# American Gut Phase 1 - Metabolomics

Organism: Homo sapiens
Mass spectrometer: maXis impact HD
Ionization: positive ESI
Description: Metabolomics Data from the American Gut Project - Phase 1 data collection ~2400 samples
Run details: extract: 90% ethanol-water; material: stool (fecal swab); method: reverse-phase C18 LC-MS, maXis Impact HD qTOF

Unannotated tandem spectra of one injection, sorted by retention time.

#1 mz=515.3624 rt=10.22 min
82.937 24
216.230 18
256.263 13
283.262 46
285.267 13
330.173 12
334.990 15
351.120 17
353.244 21
425.338 14
427.290 11
449.204 15
457.238 15
457.336 14
458.348 12
459.334 16
469.176 16
489.806 12
511.203 17
512.488 17
513.394 100

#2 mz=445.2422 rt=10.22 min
80.947 3
107.964 6
259.012 3
319.071 5
361.007 3
363.264 3
375.185 3
378.967 3
399.234 16
439.405 2
442.387 3
442.425 3
443.303 9
443.333 8
445.240 100

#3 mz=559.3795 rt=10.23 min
87.042 9
115.072 3
125.024 4
145.086 3
150.095 3
177.110 2
203.127 7
204.131 3
219.118 2
261.171 5
283.266 4
293.209 3
311.014 3
342.786 3
384.963 3
464.847 3
511.385 2
515.319 2
516.947 3
518.898 4
519.258 5
553.253 3
556.361 6
556.994 2
557.308 3
557.372 4
557.421 3
559.382 100

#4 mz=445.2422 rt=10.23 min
107.068 6
208.964 5
239.843 7
275.124 4
279.033 5
295.151 4
296.311 6
345.890 7
371.228 5
399.239 9
400.227 3
430.324 5
443.221 4
443.263 5
443.330 25
445.239 100

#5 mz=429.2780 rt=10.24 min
90.976 15
206.853 12
218.200 7
236.197 7
250.185 6
319.198 5
383.279 6
386.987 10
415.348 7
427.171 5
427.304 100
429.284 67

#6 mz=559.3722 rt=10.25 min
81.030 35
98.984 56
159.137 38
165.160 35
168.072 41
198.054 40
229.211 41
268.095 46
285.032 32
321.043 40
358.073 35
399.250 47
457.274 71
458.285 47
464.221 32
486.316 62
514.999 40
515.315 69
516.314 53
519.263 100
520.270 28
521.247 31
540.410 35
556.377 78
557.279 54
557.371 57
557.401 81
557.516 38

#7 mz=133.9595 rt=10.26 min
122.965 5
123.964 100
133.962 11

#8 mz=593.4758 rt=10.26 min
115.068 11
191.010 10
248.868 11
255.226 7
272.182 7
273.205 13
277.185 5
283.260 13
312.319 8
327.352 10
341.103 6
350.209 9
380.156 6
395.243 8
479.338 6
486.338 6
495.358 7
531.080 6
534.356 6
590.357 10
591.330 18
591.378 7
591.414 29
593.469 100

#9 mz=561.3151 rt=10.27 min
99.079 4
149.062 3
152.093 3
183.058 4
204.035 4
214.986 3
226.949 3
237.112 5
282.290 9
282.344 3
319.280 4
356.350 5
399.239 4
411.273 5
437.177 4
446.300 4
448.995 3
457.278 14
479.332 3
500.990 6
515.329 8
519.264 9
552.388 3
558.376 3
559.303 6
559.383 100
559.513 33
561.320 100

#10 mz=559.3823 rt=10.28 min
95.051 5
117.091 5
139.078 7
141.126 5
185.081 5
206.781 6
234.144 8
238.996 5
242.290 6
277.100 5
305.138 4
311.286 4
322.220 8
337.418 5
354.965 4
355.172 6
407.255 5
437.203 5
445.266 6
457.269 12
469.305 4
483.232 4
556.237 5
556.364 14
556.429 5
557.368 18
557.434 14
559.387 100

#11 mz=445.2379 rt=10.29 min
184.061 3
227.125 3
236.055 3
253.015 4
282.959 3
354.231 4
399.233 18
403.268 3
442.758 3
443.300 15
443.349 11
445.238 100

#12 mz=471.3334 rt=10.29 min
133.090 11
263.154 6
275.904 6
329.240 5
369.224 6
370.770 5
379.809 7
455.431 5
467.172 5
469.281 7
469.368 10
471.328 100

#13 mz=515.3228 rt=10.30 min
121.097 8
256.258 9
346.938 12
348.943 9
446.987 8
448.296 8
448.955 14
449.223 8
457.337 16
474.997 8
486.878 10
487.344 15
494.485 8
512.307 8
512.399 11
512.507 22
513.281 12
513.342 14
513.475 15
515.320 100

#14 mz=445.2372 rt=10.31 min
144.065 14
162.906 10
187.035 11
216.093 12
308.993 17
317.165 14
341.192 43
357.190 13
379.236 9
388.409 24
399.237 52
400.230 22
443.283 13
443.334 100
443.394 16

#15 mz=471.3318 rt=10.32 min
90.975 4
187.030 5
241.117 4
299.258 5
386.984 3
412.034 5
425.323 5
426.281 5
451.366 4
468.440 3
469.324 4
469.374 5
471.330 100

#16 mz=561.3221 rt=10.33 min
171.005 5
238.218 6
252.872 4
282.278 20
289.025 5
311.296 4
327.307 4
360.319 4
371.093 5
385.234 5
399.245 4
433.305 4
479.332 4
512.958 5
513.339 5
515.322 13
517.313 4
519.274 10
521.249 6
525.331 5
530.072 5
541.411 8
558.533 4
558.868 5
559.123 10
559.303 9
559.378 100
559.517 62

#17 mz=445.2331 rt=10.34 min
87.041 26
107.084 20
125.128 21
191.107 30
208.892 22
247.042 32
251.186 20
271.054 26
283.035 17
320.687 39
341.191 21
345.250 20
364.972 17
375.285 42
378.222 24
381.228 24
399.239 56
401.215 28
402.000 18
425.039 33
427.181 36
443.238 29
443.286 95
443.330 100

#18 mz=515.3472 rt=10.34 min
98.980 42
133.084 47
148.981 60
173.140 55
189.069 26
191.099 39
256.262 48
283.262 100
290.962 34
319.219 32
361.985 32
411.265 32
435.331 29
469.318 58
473.260 27
505.064 53
513.388 31

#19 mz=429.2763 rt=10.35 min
90.977 4
129.091 5
165.092 4
190.964 4
204.975 4
206.101 3
216.923 4
226.947 5
249.127 3
289.142 7
305.209 4
317.322 4
361.012 7
369.153 4
384.961 3
427.134 6
427.183 7
427.226 3
427.304 100
427.420 5
427.468 7
429.281 58

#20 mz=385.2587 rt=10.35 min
82.949 16
90.978 14
99.117 14
140.155 21
148.983 11
216.100 13
251.015 10
267.139 12
275.163 13
299.152 12
303.297 11
325.776 10
329.157 11
341.185 60
344.381 9
383.239 13
383.278 100
385.264 92

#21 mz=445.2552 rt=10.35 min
82.944 45
168.077 38
317.149 30
324.179 57
374.063 46
381.198 30
385.295 33
399.231 58
400.249 38
407.027 26
427.269 26
443.080 41
443.280 71
443.348 100

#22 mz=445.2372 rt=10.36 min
90.978 4
105.067 5
183.063 10
216.918 5
271.317 4
283.167 6
286.035 5
305.106 4
319.880 8
341.187 3
390.710 6
399.232 18
400.942 6
404.979 3
427.233 5
442.410 3
443.302 14
443.336 22
445.240 100

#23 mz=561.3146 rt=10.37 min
126.023 3
256.951 3
282.272 5
373.198 3
389.237 3
404.259 3
415.220 3
469.307 4
473.262 3
474.279 3
487.321 3
499.819 3
501.976 4
513.377 3
515.315 11
515.340 9
517.329 4
528.930 4
548.335 3
558.411 6
558.513 3
558.933 6
559.010 5
559.101 3
559.136 3
559.307 3
559.381 100
559.513 41

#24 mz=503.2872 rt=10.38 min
87.042 5
168.078 5
247.165 6
303.294 3
399.240 7
411.258 3
437.230 4
457.264 5
459.075 5
471.186 7
500.437 8
500.512 3
500.985 4
501.303 9
501.331 12
501.414 5
501.747 5
503.285 100

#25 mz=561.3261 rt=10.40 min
87.046 7
90.974 3
115.074 4
129.068 4
139.080 6
226.949 3
228.047 3
327.179 4
355.771 4
381.210 4
395.179 4
398.143 5
398.400 3
457.285 9
463.156 3
479.320 8
497.223 3
515.328 13
516.301 7
517.321 3
520.838 4
522.264 7
540.979 3
559.142 5
559.271 4
559.379 100
559.525 52
561.325 83

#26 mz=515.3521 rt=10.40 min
86.103 4
124.089 4
153.042 3
213.090 3
223.101 3
265.163 3
283.259 3
336.356 6
350.990 3
471.323 8
494.858 3
510.909 3
512.254 3
512.496 3
513.330 6
513.390 3
515.355 100

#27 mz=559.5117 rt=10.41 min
80.946 24
87.045 24
124.084 20
183.057 25
203.121 22
285.130 23
310.310 24
319.226 31
345.332 22
353.228 27
437.208 17
469.333 20
473.264 24
515.312 44
516.286 24
518.401 28
518.984 23
519.265 100
523.075 29
537.064 19
544.481 36
554.987 26
556.385 18
556.472 27
557.235 29
557.359 21
557.408 47
557.445 36

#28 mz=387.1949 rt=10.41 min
91.053 4
119.088 5
287.151 4
384.975 4
385.255 24
385.295 17
387.200 100

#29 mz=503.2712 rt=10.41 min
200.070 41
242.287 28
336.988 24
357.184 47
414.968 22
416.195 26
422.839 20
437.026 31
437.211 34
457.273 100
458.286 48
478.814 19
500.375 26
501.298 45
501.367 55

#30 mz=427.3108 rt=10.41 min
159.071 72
181.072 79
244.031 44
290.961 72
346.995 79
369.097 62
382.443 100
385.162 41
425.008 64
425.181 87
425.292 46

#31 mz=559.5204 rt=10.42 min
87.043 9
117.096 6
143.105 4
145.085 4
227.043 4
242.283 5
272.962 4
283.256 4
284.974 4
295.086 4
311.182 5
321.228 5
369.172 5
392.160 5
457.279 6
473.276 9
500.774 8
511.981 5
515.328 16
516.314 4
517.001 5
519.259 4
556.362 7
556.420 5
557.389 11
557.426 6
557.592 4
559.521 100

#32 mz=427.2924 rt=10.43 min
82.943 60
85.104 100
151.077 46
162.004 72
162.996 53
169.066 79
188.042 44
207.973 46
233.158 72
257.974 49
357.047 51
358.991 58
373.143 65
379.297 56
379.316 79
424.485 49

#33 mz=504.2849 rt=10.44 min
117.085 15
168.075 14
247.220 12
295.208 8
324.331 7
387.258 10
399.223 8
411.269 10
415.222 11
421.130 19
437.193 17
457.273 38
465.025 9
501.354 27
502.339 11
504.282 100

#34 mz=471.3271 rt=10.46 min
90.976 3
243.259 6
327.120 5
359.197 4
424.331 4
442.341 5
444.342 4
446.976 3
469.205 3
469.379 3
471.330 100

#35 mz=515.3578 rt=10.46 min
80.945 3
83.010 3
250.064 3
251.119 4
284.931 3
287.114 3
344.947 2
411.270 2
468.971 4
473.535 3
511.861 4
512.427 3
513.367 4
513.796 7
515.355 100

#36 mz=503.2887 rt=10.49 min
168.073 5
198.090 6
271.154 4
357.155 4
372.238 7
397.190 7
399.240 4
401.126 3
412.272 3
425.258 4
437.187 5
438.179 3
457.272 8
458.291 3
470.286 3
485.297 5
496.987 4
500.358 5
500.500 3
501.330 16
501.366 8
501.502 4
503.284 100

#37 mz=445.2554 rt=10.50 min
283.265 26
321.048 23
342.194 25
399.232 100
400.244 34
401.003 51
443.299 75
443.340 83
443.365 79
